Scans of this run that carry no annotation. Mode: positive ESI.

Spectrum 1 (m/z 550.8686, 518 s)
87.0456,1.00
530.3379,0.48
350.3797,0.47
88.0494,0.40
413.3175,0.37
202.9935,0.37
275.1654,0.36
117.0915,0.36
412.4410,0.35
95.0494,0.35

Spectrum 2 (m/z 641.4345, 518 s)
641.4335,1.00
233.1720,0.08
117.0908,0.08
310.3111,0.04
604.8817,0.03
176.1440,0.03
115.0719,0.03
210.1041,0.03
605.0626,0.03
313.1947,0.03

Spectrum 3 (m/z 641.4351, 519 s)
641.4347,1.00
117.0948,0.05
233.1777,0.05
175.1339,0.04
355.1963,0.04
389.2481,0.04
295.9146,0.03
505.3384,0.03
310.3167,0.03
565.4177,0.03

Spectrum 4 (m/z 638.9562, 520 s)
117.0918,1.00
175.1326,0.96
255.1571,0.87
353.1857,0.61
297.1264,0.57
429.2831,0.57
327.3333,0.57
371.2381,0.53
505.3311,0.52
637.3536,0.51

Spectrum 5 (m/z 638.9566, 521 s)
448.2954,1.00
389.2493,0.92
117.0922,0.86
233.1783,0.73
621.4141,0.72
310.3097,0.69
447.2963,0.67
87.0470,0.65
353.1837,0.62
324.8204,0.62

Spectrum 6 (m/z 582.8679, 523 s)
582.8659,1.00
559.3673,0.30
382.2972,0.24
87.0466,0.17
559.8627,0.14
417.2439,0.14
282.2802,0.13
530.8425,0.11
299.3065,0.11
560.3939,0.11

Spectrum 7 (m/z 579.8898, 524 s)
559.3576,1.00
475.2964,0.49
519.2725,0.49
87.0474,0.49
359.2100,0.32
487.3264,0.31
417.2439,0.30
147.1611,0.28
127.0746,0.28
171.0373,0.24

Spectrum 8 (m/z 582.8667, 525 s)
582.8661,1.00
87.0434,0.31
290.1779,0.17
530.8417,0.14
560.4053,0.14
438.4012,0.14
102.0601,0.14
487.3236,0.13
176.0732,0.13
198.9247,0.13

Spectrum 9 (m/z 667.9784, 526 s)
175.1341,1.00
117.0913,0.66
622.0323,0.52
233.1740,0.34
186.1201,0.30
447.2965,0.30
313.1999,0.29
496.2670,0.22
545.3737,0.22
349.2652,0.21

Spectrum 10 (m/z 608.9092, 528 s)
87.0456,1.00
588.3889,0.92
117.0895,0.66
417.2417,0.43
175.1418,0.42
203.1301,0.39
399.2339,0.38
282.2795,0.37
588.8880,0.32
101.1004,0.28

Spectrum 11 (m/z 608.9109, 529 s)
588.3899,1.00
588.8832,0.87
87.0471,0.78
117.0902,0.53
299.0589,0.52
341.1961,0.41
175.1325,0.36
457.2751,0.36
534.3250,0.36
417.2422,0.34

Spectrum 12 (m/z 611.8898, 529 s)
611.8877,1.00
87.0448,0.39
588.3893,0.19
609.3404,0.16
588.8864,0.15
417.2437,0.12
565.3716,0.12
282.2815,0.11
145.0872,0.09
327.3332,0.08

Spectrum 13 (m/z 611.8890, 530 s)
611.8890,1.00
609.3443,0.33
225.0426,0.25
610.3502,0.21
542.1696,0.15
588.3839,0.15
167.0465,0.14
588.8999,0.14
355.0662,0.13
233.0804,0.13

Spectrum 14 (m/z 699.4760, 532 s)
699.4779,1.00
117.0910,0.11
175.1320,0.05
313.1989,0.05
233.1745,0.04
99.0831,0.04
166.0845,0.03
115.0756,0.03
487.3249,0.03
331.2099,0.02

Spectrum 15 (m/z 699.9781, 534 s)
699.9794,1.00
698.4630,0.24
313.2018,0.11
175.1344,0.09
117.0937,0.07
311.2997,0.07
506.3399,0.05
389.2588,0.05
98.0686,0.05
233.1732,0.05

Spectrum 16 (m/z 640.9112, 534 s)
640.9104,1.00
87.0468,0.25
617.4057,0.20
617.9095,0.16
203.1255,0.10
101.0624,0.09
310.3120,0.07
417.2523,0.07
359.2037,0.07
233.1735,0.06

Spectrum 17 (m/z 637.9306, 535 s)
87.0465,1.00
203.1283,0.31
117.0922,0.29
475.2925,0.29
359.2028,0.28
261.1672,0.22
457.2854,0.22
617.9056,0.21
291.2126,0.21
233.1738,0.21

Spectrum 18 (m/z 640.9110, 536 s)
640.9081,1.00
617.4039,0.16
87.0457,0.16
133.0845,0.13
637.2398,0.10
618.4028,0.09
145.0883,0.08
89.0785,0.08
613.4147,0.08
400.2481,0.08

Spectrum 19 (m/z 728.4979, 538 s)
728.4973,1.00
233.1737,0.10
175.1319,0.08
117.0942,0.08
255.1572,0.06
331.2097,0.05
389.2493,0.05
186.1242,0.04
167.0647,0.03
705.9878,0.03

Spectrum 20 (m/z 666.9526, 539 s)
87.0446,1.00
646.4269,0.65
622.0369,0.53
145.0837,0.39
203.1255,0.34
399.2315,0.32
341.1877,0.25
175.1352,0.24
646.9294,0.22
649.4302,0.20

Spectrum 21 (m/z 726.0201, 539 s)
117.0916,1.00
233.1769,0.75
175.1345,0.59
115.0740,0.38
186.1243,0.33
349.2541,0.31
234.1783,0.31
389.2489,0.31
447.2902,0.30
302.2025,0.28

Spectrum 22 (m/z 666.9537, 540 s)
87.0461,1.00
646.4257,0.45
622.0239,0.38
646.9302,0.29
203.1263,0.21
145.0847,0.17
417.2414,0.17
341.1906,0.17
115.0756,0.16
88.0506,0.14

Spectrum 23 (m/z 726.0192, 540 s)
117.0920,1.00
175.1324,0.49
233.1757,0.40
186.1247,0.23
429.2806,0.19
487.3188,0.17
99.0818,0.16
291.2146,0.15
371.2414,0.15
176.1382,0.15

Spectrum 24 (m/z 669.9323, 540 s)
669.9307,1.00
646.4260,0.14
646.9270,0.12
622.0267,0.08
203.1290,0.08
647.4329,0.07
87.0440,0.07
617.4049,0.05
359.2071,0.04
145.0855,0.04

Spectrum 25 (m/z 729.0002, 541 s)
728.9982,1.00
727.4865,0.18
117.0924,0.12
175.1355,0.09
563.3784,0.08
389.2520,0.08
233.1763,0.06
118.0962,0.06
157.1032,0.06
176.1356,0.06

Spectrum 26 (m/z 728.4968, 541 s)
728.4957,1.00
175.1319,0.10
117.0909,0.10
389.2509,0.07
447.2946,0.07
255.1586,0.06
115.0760,0.06
685.4509,0.05
97.0639,0.05
679.4518,0.04

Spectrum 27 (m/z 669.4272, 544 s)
669.4288,1.00
622.0341,0.23
646.4313,0.16
623.0305,0.16
360.3193,0.11
352.3771,0.10
163.1514,0.10
539.9946,0.09
333.3016,0.09
211.1544,0.09

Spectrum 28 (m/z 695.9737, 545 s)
87.0463,1.00
675.4470,0.60
203.1284,0.50
675.9413,0.37
457.2743,0.25
117.0919,0.22
676.4516,0.22
417.2517,0.20
145.0874,0.19
261.1687,0.18

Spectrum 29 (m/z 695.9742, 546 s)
87.0456,1.00
675.4491,0.92
203.1281,0.84
675.9511,0.47
261.1666,0.46
417.2444,0.41
200.1225,0.38
117.0896,0.36
88.0500,0.32
515.3182,0.31

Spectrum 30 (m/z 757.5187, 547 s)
757.5198,1.00
117.0927,0.06
175.1358,0.05
299.0681,0.05
195.0032,0.04
233.1720,0.03
118.0934,0.03
176.1331,0.03
331.2057,0.03
313.2077,0.02

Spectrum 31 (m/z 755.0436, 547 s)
186.1228,1.00
117.0941,0.91
233.1755,0.81
175.1332,0.71
389.2498,0.33
331.2180,0.32
118.0936,0.31
191.0362,0.29
545.3563,0.29
234.1810,0.25

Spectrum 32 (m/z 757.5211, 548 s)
757.5192,1.00
117.0919,0.16
175.1338,0.13
233.1769,0.08
195.0015,0.06
186.1274,0.05
331.2060,0.04
116.0785,0.04
447.2968,0.04
389.2547,0.04

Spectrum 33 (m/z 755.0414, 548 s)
117.0918,1.00
233.1759,0.58
503.3181,0.40
87.0458,0.32
389.2454,0.31
175.1324,0.31
186.1241,0.29
563.3744,0.25
215.1432,0.24
505.3285,0.22

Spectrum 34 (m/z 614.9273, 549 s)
215.1608,1.00
612.3967,0.94
115.0785,0.89
166.1024,0.85
611.9463,0.80
157.1271,0.79
594.4116,0.75
611.8827,0.72
99.0837,0.69
223.0659,0.69

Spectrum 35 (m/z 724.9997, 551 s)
87.0466,1.00
203.1300,0.55
117.0934,0.47
261.1702,0.43
704.4694,0.33
704.9797,0.22
204.1357,0.20
707.4675,0.18
533.3325,0.18
359.2069,0.17

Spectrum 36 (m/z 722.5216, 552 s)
87.0464,1.00
145.0863,0.40
203.1284,0.28
233.1772,0.23
261.1704,0.23
117.0941,0.21
573.3556,0.20
475.2945,0.17
229.1460,0.17
631.4001,0.16

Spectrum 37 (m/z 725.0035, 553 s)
87.0481,1.00
117.0938,0.82
203.1314,0.61
704.4759,0.59
200.1249,0.59
704.9850,0.51
261.1748,0.42
233.1810,0.41
649.4177,0.36
475.2970,0.31

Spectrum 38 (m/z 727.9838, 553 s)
727.9832,1.00
87.0470,0.19
704.4780,0.13
203.1306,0.12
704.9783,0.10
417.2444,0.10
705.4785,0.08
475.2866,0.06
261.1766,0.06
359.2167,0.05

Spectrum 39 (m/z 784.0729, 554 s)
117.0934,1.00
215.1478,1.00
175.1357,0.95
233.1765,0.76
186.1275,0.74
313.2034,0.43
115.0792,0.43
389.2533,0.40
291.2171,0.38
429.2795,0.38

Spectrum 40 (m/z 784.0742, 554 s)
117.0947,1.00
175.1365,0.44
233.1791,0.37
87.0484,0.32
115.0770,0.26
176.1385,0.24
505.3408,0.24
186.1284,0.20
157.1255,0.17
118.1002,0.17

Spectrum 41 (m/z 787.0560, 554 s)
787.0557,1.00
117.0937,0.17
785.5441,0.17
233.1777,0.11
389.2539,0.10
175.1366,0.09
195.0052,0.08
661.4644,0.07
115.0802,0.06
186.1299,0.05

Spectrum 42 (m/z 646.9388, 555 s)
646.9390,1.00
623.4318,0.31
623.9333,0.22
313.2070,0.15
87.0482,0.13
527.3621,0.13
184.8919,0.12
510.3235,0.12
385.2451,0.11
242.8475,0.10

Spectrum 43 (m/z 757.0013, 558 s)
757.0009,1.00
87.0466,0.12
203.1303,0.12
734.4987,0.12
733.4961,0.10
261.1697,0.06
733.9981,0.06
145.0919,0.06
255.1617,0.06
475.2949,0.05

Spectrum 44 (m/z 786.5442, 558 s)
786.5446,1.00
195.0025,0.17
447.3061,0.14
389.2586,0.12
331.2189,0.12
343.7836,0.12
371.2421,0.10
505.3528,0.10
757.0013,0.10
390.2724,0.10

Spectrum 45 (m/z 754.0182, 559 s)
87.0466,1.00
203.1305,0.69
261.1713,0.50
233.1799,0.38
733.4965,0.38
145.0864,0.29
631.3979,0.26
417.2491,0.24
733.9976,0.22
117.0935,0.22

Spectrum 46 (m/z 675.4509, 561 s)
675.4479,1.00
157.1238,0.15
233.1806,0.10
353.2298,0.09
652.9479,0.08
99.0801,0.08
115.0773,0.08
429.2745,0.07
662.4617,0.06
247.1632,0.06

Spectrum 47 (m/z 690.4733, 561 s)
690.4719,1.00
117.0920,0.14
157.1300,0.12
371.2516,0.12
190.9059,0.11
99.0865,0.09
107.9681,0.09
284.8125,0.09
101.0607,0.09
607.0129,0.08

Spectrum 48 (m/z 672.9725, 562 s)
652.4447,1.00
157.1251,0.80
670.9449,0.68
669.9346,0.67
215.1632,0.56
647.4388,0.49
669.4249,0.49
118.0944,0.46
116.0853,0.45
371.2364,0.37

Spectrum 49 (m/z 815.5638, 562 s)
815.5602,1.00
117.0933,0.25
186.1250,0.17
175.1331,0.10
313.2027,0.08
157.1049,0.08
487.3338,0.08
233.1721,0.07
215.1718,0.06
176.1380,0.05

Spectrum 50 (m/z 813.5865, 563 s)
117.0925,1.00
233.1744,0.77
175.1351,0.66
255.1554,0.43
313.1998,0.42
244.1640,0.35
157.1246,0.31
157.1034,0.28
186.1252,0.28
786.0200,0.27

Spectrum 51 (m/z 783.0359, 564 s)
87.0463,1.00
203.1279,0.65
261.1682,0.40
200.1189,0.31
117.0933,0.31
762.5070,0.23
233.1731,0.22
359.2010,0.21
319.2052,0.20
341.1858,0.20

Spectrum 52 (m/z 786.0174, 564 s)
786.0146,1.00
87.0464,0.20
203.1286,0.12
762.5172,0.08
200.1206,0.07
88.0476,0.06
101.0603,0.06
763.0333,0.05
591.3734,0.05
707.4731,0.04

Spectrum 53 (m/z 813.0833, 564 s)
117.0921,1.00
175.1328,0.83
233.1754,0.79
215.1469,0.44
292.2263,0.32
291.2129,0.30
785.5134,0.27
157.0995,0.27
563.3723,0.23
680.4633,0.23

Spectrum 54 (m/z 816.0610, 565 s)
816.0625,1.00
785.9977,0.12
785.5076,0.10
186.1224,0.10
814.5443,0.10
175.1335,0.07
291.2305,0.07
255.1620,0.07
117.0899,0.07
233.1736,0.06

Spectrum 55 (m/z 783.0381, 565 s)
87.0465,1.00
203.1281,0.89
533.3329,0.36
200.1214,0.34
175.1326,0.32
763.0227,0.28
229.1372,0.26
145.0865,0.25
417.2429,0.24
319.2136,0.23

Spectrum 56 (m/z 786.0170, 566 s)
786.0154,1.00
87.0457,0.19
203.1276,0.14
261.1631,0.08
145.0867,0.08
475.2821,0.08
117.0940,0.08
417.2428,0.07
229.1431,0.07
533.3251,0.07

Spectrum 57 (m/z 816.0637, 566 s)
816.0612,1.00
785.5099,0.22
313.2006,0.17
233.1760,0.16
796.5732,0.15
186.1271,0.15
87.0527,0.14
117.1156,0.14
210.1767,0.14
322.9359,0.14

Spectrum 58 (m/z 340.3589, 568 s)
340.3590,1.00
102.0956,0.10
338.3482,0.09
140.9611,0.09
93.0759,0.08
140.0515,0.07
86.0618,0.06
81.9121,0.06
323.3516,0.06
297.3649,0.06

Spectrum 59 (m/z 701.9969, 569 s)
157.1228,1.00
698.4545,0.90
698.9536,0.81
99.0825,0.57
175.1384,0.50
681.9691,0.48
699.4525,0.42
353.2361,0.38
429.2813,0.36
273.2112,0.34

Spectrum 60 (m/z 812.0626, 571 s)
87.0465,1.00
200.1208,0.64
261.1739,0.55
145.0901,0.48
203.1282,0.46
175.1364,0.38
399.2321,0.32
233.1850,0.31
319.2145,0.30
258.1614,0.27

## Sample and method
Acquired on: maxis
Preparation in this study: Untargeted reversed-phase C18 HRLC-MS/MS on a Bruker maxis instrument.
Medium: CA-MHB
Run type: medium control
Data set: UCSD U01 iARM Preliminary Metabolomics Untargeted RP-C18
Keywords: UCSD U01
